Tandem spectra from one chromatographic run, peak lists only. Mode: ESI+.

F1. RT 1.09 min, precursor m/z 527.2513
Tall, over 30%: [191.077]
Medium, 5 to 30%: [359.165; 192.080; 527.251]
Short, up to 5%: [147.113]

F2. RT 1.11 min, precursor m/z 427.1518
Tall, over 30%: [191.077]
Medium, 5 to 30%: [186.913; 164.930; 96.922; 244.873; 283.018; 192.079; 106.949; 207.051; 306.993; 82.945]
Short, up to 5%: [222.887; 232.908; 199.991]

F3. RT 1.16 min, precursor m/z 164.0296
Tall, over 30%: [62.982; 120.003; 164.029; 96.923]
Short, up to 5%: [121.023]

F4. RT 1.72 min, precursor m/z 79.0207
Tall, over 30%: [63.997; 79.021]
Medium, 5 to 30%: [62.018; 46.994; 50.972; 47.994; 61.009; 65.001]
Short, up to 5%: [53.037]

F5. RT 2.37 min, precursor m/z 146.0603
Tall, over 30%: [128.049; 146.062]
Medium, 5 to 30%: [84.079; 86.061; 65.038; 77.039; 75.022; 91.054; 117.056; 130.042; 69.057; 105.044; 99.063]

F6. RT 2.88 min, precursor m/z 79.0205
Tall, over 30%: [63.997; 79.021]
Medium, 5 to 30%: [61.010]
Short, up to 5%: [46.994; 62.017]

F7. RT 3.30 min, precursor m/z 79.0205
Tall, over 30%: [63.997; 79.020]
Medium, 5 to 30%: [62.018; 61.010; 48.973; 46.994; 62.989]
Short, up to 5%: [60.973]

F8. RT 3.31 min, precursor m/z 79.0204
Tall, over 30%: [63.997; 79.020]
Medium, 5 to 30%: [61.011; 62.018; 46.994; 62.990]

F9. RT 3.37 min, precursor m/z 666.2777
Tall, over 30%: [128.071; 463.203; 138.055; 96.045; 320.147; 648.265; 126.054; 116.070]
Medium, 5 to 30%: [251.147; 82.064; 60.043; 191.102; 152.056; 55.053]

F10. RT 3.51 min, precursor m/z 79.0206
Tall, over 30%: [63.997; 79.021; 77.038]
Medium, 5 to 30%: [51.021; 65.001; 62.019; 45.985; 61.008]
Short, up to 5%: [62.988; 48.972]

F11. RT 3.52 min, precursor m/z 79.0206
Tall, over 30%: [63.997; 79.021]
Medium, 5 to 30%: [77.039; 46.994; 62.989; 61.011; 51.022; 62.017; 48.973; 50.014]

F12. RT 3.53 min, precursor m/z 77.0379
Tall, over 30%: [51.022; 77.038; 50.014]
Medium, 5 to 30%: [49.006; 74.012; 54.282]

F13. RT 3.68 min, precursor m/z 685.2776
Tall, over 30%: [190.045; 520.203; 120.081; 373.133; 355.124]
Medium, 5 to 30%: [208.056; 521.204; 121.083; 166.086; 188.069; 310.102; 522.205; 87.996; 139.969]

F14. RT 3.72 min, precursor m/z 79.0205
Tall, over 30%: [63.997; 51.022]
Medium, 5 to 30%: [48.974; 77.039; 61.010; 50.014; 62.989; 74.015; 46.994; 51.994; 62.009; 49.005; 45.988; 64.970]

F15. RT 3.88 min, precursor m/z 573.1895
Tall, over 30%: [298.091; 136.062]
Medium, 5 to 30%: [97.028; 299.094; 226.069]
Short, up to 5%: [152.057; 137.066; 119.040; 116.064]

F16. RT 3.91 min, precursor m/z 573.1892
Tall, over 30%: [298.090; 136.062]
Medium, 5 to 30%: [299.092; 226.068; 119.036]
Short, up to 5%: [137.064; 97.028]

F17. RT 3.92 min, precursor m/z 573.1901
Tall, over 30%: [298.090; 136.062]
Medium, 5 to 30%: [299.094; 97.029]
Short, up to 5%: [208.059; 227.065; 300.090]

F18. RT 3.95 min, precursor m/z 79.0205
Tall, over 30%: [63.997; 79.020]
Medium, 5 to 30%: [61.010; 46.994]
Short, up to 5%: [62.018; 62.990]

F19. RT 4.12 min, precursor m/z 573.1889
Tall, over 30%: [298.090; 136.062]
Medium, 5 to 30%: [299.092]

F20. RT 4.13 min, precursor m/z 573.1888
Tall, over 30%: [298.090; 136.062]
Medium, 5 to 30%: [299.094; 226.067; 97.029]
Short, up to 5%: [137.064]

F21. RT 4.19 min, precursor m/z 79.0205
Tall, over 30%: [63.997; 79.021]
Medium, 5 to 30%: [48.973; 61.010; 46.994; 62.018]
Short, up to 5%: [51.474]

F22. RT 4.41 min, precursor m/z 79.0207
Tall, over 30%: [63.997; 79.021]
Medium, 5 to 30%: [61.011; 62.018; 62.988; 46.995; 45.986]
Short, up to 5%: [64.970; 48.973]

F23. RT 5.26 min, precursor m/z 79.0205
Tall, over 30%: [63.997; 79.021]
Medium, 5 to 30%: [46.994; 48.974; 62.990]
Short, up to 5%: [62.017]

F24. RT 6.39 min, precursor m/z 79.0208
Tall, over 30%: [63.997; 79.020]
Medium, 5 to 30%: [46.994; 62.989; 62.017; 61.009]
Short, up to 5%: [48.973]

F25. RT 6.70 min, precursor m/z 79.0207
Tall, over 30%: [63.997; 79.021]
Medium, 5 to 30%: [62.990; 46.994; 48.973]
Short, up to 5%: [62.017; 61.013; 45.989; 56.965; 64.968]

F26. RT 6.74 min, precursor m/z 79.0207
Tall, over 30%: [63.997; 79.021]
Medium, 5 to 30%: [46.994; 61.010; 62.017; 48.973]

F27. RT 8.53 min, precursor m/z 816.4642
Tall, over 30%: [496.278; 70.065; 226.118; 351.203; 183.149; 266.113; 379.199]
Medium, 5 to 30%: [468.243; 339.202; 230.113; 497.283; 115.088; 478.265; 568.836]

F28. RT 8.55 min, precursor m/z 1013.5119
Tall, over 30%: [518.258; 306.105]
Medium, 5 to 30%: [519.260; 419.189; 373.184; 70.064; 307.109]
Short, up to 5%: [86.096]

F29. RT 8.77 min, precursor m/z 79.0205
Tall, over 30%: [63.997; 79.020]
Medium, 5 to 30%: [61.009; 46.994; 62.990; 45.986]

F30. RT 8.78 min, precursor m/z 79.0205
Tall, over 30%: [63.997]
Medium, 5 to 30%: [79.020; 62.017; 46.994; 62.990; 48.973; 64.968]

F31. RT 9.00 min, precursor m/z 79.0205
Tall, over 30%: [63.997; 79.020]
Medium, 5 to 30%: [61.010; 46.994; 62.017]
Short, up to 5%: [64.969; 62.989]

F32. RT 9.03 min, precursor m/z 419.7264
Tall, over 30%: [70.064]
Medium, 5 to 30%: [155.081; 230.113; 217.134; 120.082; 183.150; 71.068]
Short, up to 5%: [127.086; 337.224; 86.095; 213.087; 252.135; 245.128]

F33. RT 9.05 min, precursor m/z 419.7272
Tall, over 30%: [70.064]
Medium, 5 to 30%: [230.113; 155.082; 183.149; 217.134; 133.060; 213.087]
Short, up to 5%: [245.129; 252.134; 86.096; 337.225; 71.067; 120.082]

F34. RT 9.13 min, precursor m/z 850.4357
Tall, over 30%: [132.081; 850.435; 201.139]
Medium, 5 to 30%: [70.064; 621.337; 167.082; 257.128; 229.133; 133.085; 230.114; 622.340; 593.344]
Short, up to 5%: [86.096; 202.143]

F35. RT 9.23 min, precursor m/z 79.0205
Tall, over 30%: [63.997; 79.020]
Medium, 5 to 30%: [46.994; 62.017; 61.010; 62.990]
Short, up to 5%: [67.994]

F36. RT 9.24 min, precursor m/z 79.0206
Tall, over 30%: [63.997; 79.021]
Medium, 5 to 30%: [61.009; 48.972; 62.017; 62.989]
Short, up to 5%: [46.993]

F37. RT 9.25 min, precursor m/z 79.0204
Tall, over 30%: [63.997; 79.020]
Medium, 5 to 30%: [61.010; 46.994]
Short, up to 5%: [62.018; 62.989]

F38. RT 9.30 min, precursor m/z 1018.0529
Tall, over 30%: [530.297; 229.154]
Medium, 5 to 30%: [155.082; 531.300; 852.475; 127.088; 230.159; 340.161; 638.350; 70.064; 302.149; 853.480; 120.082]
Short, up to 5%: [376.224]

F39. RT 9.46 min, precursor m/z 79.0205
Tall, over 30%: [63.997; 79.020]
Medium, 5 to 30%: [62.017; 61.011; 46.994]
Short, up to 5%: [65.000; 48.976]

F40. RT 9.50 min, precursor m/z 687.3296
Tall, over 30%: [229.155]
Medium, 5 to 30%: [70.065; 217.082; 230.157; 678.817; 212.103; 288.120; 440.251; 167.082; 679.318; 185.092; 687.327]
Short, up to 5%: [189.087; 207.113]

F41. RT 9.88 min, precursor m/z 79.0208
Tall, over 30%: [63.997; 79.020]
Medium, 5 to 30%: [61.010; 62.989; 48.973]

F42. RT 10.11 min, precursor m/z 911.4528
Tall, over 30%: [911.453]
Medium, 5 to 30%: [70.064; 195.074; 501.248; 534.234; 439.195; 292.128; 149.068]
Short, up to 5%: [536.250; 86.095; 347.135; 403.191; 473.277; 535.260]

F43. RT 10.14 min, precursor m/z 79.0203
Tall, over 30%: [63.997; 79.021]
Medium, 5 to 30%: [48.974; 45.988; 61.010; 62.989; 64.976; 62.018; 65.478]
Short, up to 5%: [64.968; 46.998]

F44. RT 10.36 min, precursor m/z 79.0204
Tall, over 30%: [63.997; 79.021]
Medium, 5 to 30%: [61.010; 46.994; 62.989]

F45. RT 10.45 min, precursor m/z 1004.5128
Tall, over 30%: [244.130; 422.242]
Medium, 5 to 30%: [245.132; 1004.511; 342.176; 541.276; 147.077; 876.343; 516.209; 211.142; 440.258; 656.159; 896.481; 392.143]

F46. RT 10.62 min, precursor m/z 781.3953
Tall, over 30%: [70.064; 245.113; 229.155]
Medium, 5 to 30%: [166.121; 86.095; 183.147; 781.396; 72.081; 427.278; 682.319; 455.264; 71.068; 136.077; 342.182]

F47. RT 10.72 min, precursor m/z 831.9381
Tall, over 30%: [831.935; 70.064]
Medium, 5 to 30%: [244.130; 736.899; 830.430; 344.177; 86.097; 810.938; 736.393; 229.159; 230.115; 687.884; 229.120; 758.395]

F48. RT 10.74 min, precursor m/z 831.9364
Tall, over 30%: [831.941]
Medium, 5 to 30%: [70.065; 126.054; 736.395; 830.431; 169.135; 589.333; 229.156; 710.376; 130.051; 674.848; 603.225; 737.899; 427.273]

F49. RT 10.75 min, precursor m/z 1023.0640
Tall, over 30%: [360.191; 263.139; 1023.058]
Medium, 5 to 30%: [653.359; 70.064; 340.160; 264.140; 361.195; 654.362; 638.353; 197.131; 226.119; 409.245; 933.517]

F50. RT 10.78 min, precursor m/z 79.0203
Tall, over 30%: [63.997; 79.021]
Medium, 5 to 30%: [48.974; 62.990; 46.994; 61.010]
Short, up to 5%: [64.997; 77.039]

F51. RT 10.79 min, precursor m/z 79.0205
Tall, over 30%: [63.997; 79.021]
Medium, 5 to 30%: [61.011; 62.018; 46.995]
Short, up to 5%: [48.973; 65.479; 62.989]

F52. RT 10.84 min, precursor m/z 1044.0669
Tall, over 30%: [245.113; 1044.069; 827.421]
Medium, 5 to 30%: [70.064; 583.321; 828.422; 246.115; 584.327; 455.265; 620.337; 342.181; 200.138; 373.171; 120.080]

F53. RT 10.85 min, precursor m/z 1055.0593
Tall, over 30%: [1055.060]
Medium, 5 to 30%: [245.113; 200.139; 70.064; 940.993; 827.420; 941.494; 583.323; 818.946; 211.145; 819.954; 195.114; 1045.088; 409.244]

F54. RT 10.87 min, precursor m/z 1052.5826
Tall, over 30%: [245.113; 1043.566; 1044.067; 1044.568; 827.420]
Medium, 5 to 30%: [828.427; 200.140; 638.349; 583.322; 1045.076; 584.324; 1032.590; 1033.592; 639.351]

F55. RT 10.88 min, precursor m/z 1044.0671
Tall, over 30%: [245.113; 1044.068; 827.420]
Medium, 5 to 30%: [583.323; 828.424; 638.347; 342.181; 246.117; 455.265; 922.022; 584.327; 1032.593; 834.466; 829.423]

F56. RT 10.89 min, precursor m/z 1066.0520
Tall, over 30%: [1066.053]
Medium, 5 to 30%: [1064.543; 1056.051; 1043.524; 1021.527; 1056.536; 1044.550; 957.998; 873.030; 951.751; 792.950]
Short, up to 5%: [1025.518; 1057.536; 980.520]

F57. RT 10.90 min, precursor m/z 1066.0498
Tall, over 30%: [1066.053]
Medium, 5 to 30%: [1056.538; 1044.537; 1043.532; 1044.028]
Short, up to 5%: [952.497; 213.146; 1001.537; 537.301; 834.483; 427.270; 849.397; 865.462; 383.194]

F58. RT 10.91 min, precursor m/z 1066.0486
Tall, over 30%: [1066.050]
Medium, 5 to 30%: [1064.541; 1056.046; 1044.047; 583.318; 245.120; 951.984; 952.495]
Short, up to 5%: [72.080; 1001.023; 1064.037; 1022.308; 1043.532; 656.162]

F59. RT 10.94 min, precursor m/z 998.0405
Tall, over 30%: [998.040]
Medium, 5 to 30%: [70.065; 245.115; 988.049; 355.157; 86.098; 988.554; 941.503; 120.081; 211.143; 308.195; 638.350; 583.336; 343.202]

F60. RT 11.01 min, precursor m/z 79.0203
Tall, over 30%: [63.997; 79.021]
Medium, 5 to 30%: [61.010; 62.017; 62.990]
Short, up to 5%: [48.974; 46.994]

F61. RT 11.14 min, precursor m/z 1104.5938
Tall, over 30%: [1104.589; 991.037; 344.184]
Medium, 5 to 30%: [229.119; 927.495; 200.138; 228.133; 1054.566; 990.534; 86.097; 308.200; 804.955; 227.103; 228.098]

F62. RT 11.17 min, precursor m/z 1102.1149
Tall, over 30%: [344.182; 1093.097; 1093.601; 1094.101; 926.482; 227.102; 583.323; 1094.608; 70.064; 200.139]
Medium, 5 to 30%: [927.493; 199.107; 229.117; 1032.600]

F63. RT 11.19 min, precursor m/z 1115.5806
Tall, over 30%: [1115.582]
Medium, 5 to 30%: [1066.048; 1066.553; 230.112; 980.357; 211.147; 228.133; 1109.882; 227.105; 1113.583; 1028.923; 1002.515; 1102.230; 478.193]

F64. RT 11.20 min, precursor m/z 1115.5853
Tall, over 30%: [1115.587]
Medium, 5 to 30%: [1065.555; 183.152; 1066.547; 87.054; 1004.429; 70.064; 253.131; 879.139; 228.109; 592.851; 665.274; 737.367; 1005.919]

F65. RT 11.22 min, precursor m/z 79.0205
Tall, over 30%: [63.997; 79.021]
Medium, 5 to 30%: [61.011]
Short, up to 5%: [56.964; 62.018; 48.973]

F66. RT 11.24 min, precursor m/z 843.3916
Tall, over 30%: [843.392]
Medium, 5 to 30%: [603.325; 149.070; 359.208; 70.064; 373.223; 393.189; 86.095; 120.079; 394.194; 416.229; 290.138; 136.075; 158.061]

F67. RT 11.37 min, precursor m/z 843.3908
Tall, over 30%: [70.064; 843.391]
Medium, 5 to 30%: [527.298; 359.206; 222.123; 603.324; 86.098; 163.086; 326.210; 155.087; 264.093; 94.074; 229.167; 156.079]

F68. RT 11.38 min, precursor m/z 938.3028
Tall, over 30%: [86.095; 70.064; 87.054]
Medium, 5 to 30%: [102.054; 261.143; 226.156; 148.061; 880.211; 129.103; 704.377; 136.075; 189.087; 879.711; 143.115]

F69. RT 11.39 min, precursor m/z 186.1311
Tall, over 30%: [61.010]
Medium, 5 to 30%: [99.063; 89.040; 127.094]
Short, up to 5%: [115.058; 62.009; 145.104; 100.063; 76.027; 132.068; 75.025; 77.038; 71.032]

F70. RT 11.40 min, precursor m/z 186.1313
Tall, over 30%: [61.010]
Medium, 5 to 30%: [99.062; 89.042; 127.093; 62.010; 115.059; 145.105]
Short, up to 5%: [77.037; 68.048; 92.047; 75.028; 56.943; 86.048; 105.044]

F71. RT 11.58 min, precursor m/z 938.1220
Tall, over 30%: [86.095; 87.054]
Medium, 5 to 30%: [129.102; 767.744; 226.156; 726.793; 684.429; 718.405; 841.103; 325.224; 805.838; 148.062; 585.358; 143.117]

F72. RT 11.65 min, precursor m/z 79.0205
Tall, over 30%: [63.997]
Medium, 5 to 30%: [79.020; 46.994; 61.010; 48.974; 64.969]
Short, up to 5%: [59.966; 62.017; 47.965]

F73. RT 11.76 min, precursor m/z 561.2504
Tall, over 30%: [561.250]
Medium, 5 to 30%: [70.066; 288.925; 116.071; 525.259; 241.097; 272.128; 346.168; 324.147; 188.037; 498.724; 317.092; 525.754; 553.247]

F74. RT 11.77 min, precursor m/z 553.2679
Tall, over 30%: [70.066]
Medium, 5 to 30%: [136.075; 539.266; 553.265; 422.199; 527.293; 209.090; 496.725; 260.125; 83.040; 474.221; 73.083; 472.240; 504.737]

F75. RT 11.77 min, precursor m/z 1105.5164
Tall, over 30%: [1105.514; 527.291; 345.187]
Medium, 5 to 30%: [359.202; 70.064; 603.323; 129.067; 101.071; 658.326; 874.456; 655.316; 84.043; 120.082; 268.115]

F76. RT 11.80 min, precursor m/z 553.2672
Tall, over 30%: [70.064; 136.076; 553.264]
Medium, 5 to 30%: [217.132; 270.094; 205.135; 503.737; 506.273; 301.121; 229.156; 247.127; 540.277; 422.202; 483.733]

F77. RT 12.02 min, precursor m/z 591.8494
Tall, over 30%: [70.064; 155.082]
Medium, 5 to 30%: [217.132; 132.101; 86.096; 156.086; 183.150; 120.083; 474.279; 473.281; 453.270; 583.361; 127.088; 376.223]

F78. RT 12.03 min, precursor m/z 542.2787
Tall, over 30%: [70.064; 136.075]
Medium, 5 to 30%: [213.086; 217.134; 120.082; 155.081; 399.208; 475.222; 71.068; 126.055; 183.149; 187.110; 121.085; 102.068]

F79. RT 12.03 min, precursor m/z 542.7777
Tall, over 30%: [70.064]
Medium, 5 to 30%: [213.087; 120.082; 185.092; 155.083; 346.681; 58.039; 183.149; 220.919; 71.067; 147.028; 447.219; 184.153; 412.822]

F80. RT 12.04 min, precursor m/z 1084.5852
Tall, over 30%: [344.181; 70.065; 312.158; 217.135; 199.104; 537.299; 811.423; 447.224; 926.506; 979.539; 583.326; 365.214; 812.435; 475.223]

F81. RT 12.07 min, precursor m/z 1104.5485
Tall, over 30%: [70.065; 102.055; 86.095; 169.133; 999.022; 230.114; 1095.584; 1096.577; 227.100; 87.099; 56.048; 990.517; 217.134; 830.150]

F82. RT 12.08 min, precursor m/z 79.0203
Tall, over 30%: [63.997; 79.021]
Medium, 5 to 30%: [61.010; 62.989; 62.018; 48.974]
Short, up to 5%: [46.994; 69.481; 65.000]

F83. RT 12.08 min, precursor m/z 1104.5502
Tall, over 30%: [72.079; 86.095; 1096.071; 1104.557; 356.162; 1015.801; 215.145; 842.431; 1096.598; 922.284; 1095.586; 373.211; 629.322; 1091.858]

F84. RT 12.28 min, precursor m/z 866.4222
Tall, over 30%: [866.424]
Medium, 5 to 30%: [242.114; 156.077; 243.109; 776.147; 171.079; 84.045; 183.151; 788.064; 233.168; 673.282; 375.898; 172.078; 217.137]

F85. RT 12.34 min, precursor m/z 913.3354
Tall, over 30%: [468.168; 369.063]
Medium, 5 to 30%: [469.170; 343.082; 470.168; 370.065]
Short, up to 5%: [84.081; 344.086]

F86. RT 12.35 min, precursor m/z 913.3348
Tall, over 30%: [468.168; 369.063; 469.171]
Medium, 5 to 30%: [343.083; 370.065]
Short, up to 5%: [470.168; 371.064]

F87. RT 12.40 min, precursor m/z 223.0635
Tall, over 30%: [207.033; 133.015]
Medium, 5 to 30%: [73.047; 118.997; 209.013; 191.002; 123.055; 86.975; 208.033; 83.087; 103.052; 165.126; 60.043; 141.936]

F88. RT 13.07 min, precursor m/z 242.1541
Tall, over 30%: [242.155; 184.075]
Medium, 5 to 30%: [185.082; 159.069; 168.081; 173.083]
Short, up to 5%: [186.093; 154.066; 171.063; 72.082; 183.100; 70.065; 155.058; 55.052]

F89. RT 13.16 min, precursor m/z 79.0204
Tall, over 30%: [63.997; 79.021]
Medium, 5 to 30%: [61.009; 46.994]
Short, up to 5%: [62.989]

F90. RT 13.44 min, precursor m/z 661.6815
Tall, over 30%: [313.358; 72.080; 296.331]
Medium, 5 to 30%: [314.361; 297.335]

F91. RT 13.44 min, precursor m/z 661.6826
Tall, over 30%: [313.357; 72.080; 296.331]
Medium, 5 to 30%: [314.361; 297.335]

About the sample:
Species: Pseudomonas aeruginosa
MS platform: timsTOF Pro
Medium: LB medium
Extract: methanol
Material: bacterial cell pellet
Time: grown to OD600 about 2
Method: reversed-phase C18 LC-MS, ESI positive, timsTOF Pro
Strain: isolate ZG316717
Dataset: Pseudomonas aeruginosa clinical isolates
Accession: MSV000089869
